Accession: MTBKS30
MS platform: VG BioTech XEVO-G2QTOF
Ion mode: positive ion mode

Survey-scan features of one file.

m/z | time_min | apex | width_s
275.179 | 7.40 | 6.3e2 | 1
959.529 | 7.40 | 6.2e2 | 1
761.394 | 7.40 | 5.9e2 | 1
417.242 | 7.40 | 1.5e3 | 3
959.555 | 7.40 | 1.2e3 | 3
285.185 | 7.40 | 9.7e2 | 4
294.194 | 7.41 | 1.6e3 | 2
517.245 | 7.41 | 1.1e3 | 3
534.341 | 7.41 | 9.7e2 | 3
508.754 | 7.41 | 5.7e2 | 0
942.560 | 7.41 | 9.0e2 | 1
978.588 | 7.41 | 7.9e2 | 2
143.071 | 7.41 | 7.0e2 | 1
518.245 | 7.41 | 5.9e2 | 1
285.116 | 7.42 | 6.3e2 | 2
264.100 | 7.42 | 5.7e2 | 1
283.169 | 7.43 | 6.2e2 | 3
312.203 | 7.44 | 1.2e3 | 1
235.206 | 7.46 | 6.4e2 | 1
454.273 | 7.46 | 5.5e2 | 1
178.057 | 7.47 | 6.8e2 | 3
488.302 | 7.47 | 6.5e2 | 1
453.261 | 7.47 | 9.3e2 | 1
158.963 | 7.48 | 5.9e2 | 3
203.179 | 7.53 | 5.6e2 | 2
203.180 | 7.54 | 6.3e2 | 3
453.265 | 7.54 | 1.3e3 | 4
471.273 | 7.54 | 8.5e2 | 2
316.285 | 7.55 | 1.3e3 | 3
435.254 | 7.56 | 1.2e3 | 3
471.272 | 7.56 | 7.5e2 | 1
267.176 | 7.57 | 6.8e2 | 1
435.252 | 7.57 | 7.5e2 | 1
498.273 | 7.57 | 6.9e2 | 2
496.276 | 7.58 | 6.2e2 | 3
169.086 | 7.59 | 6.2e2 | 3
496.269 | 7.59 | 5.5e2 | 2
491.300 | 7.60 | 5.8e2 | 2
111.521 | 7.63 | 5.8e2 | 1
209.059 | 7.64 | 9.4e2 | 4
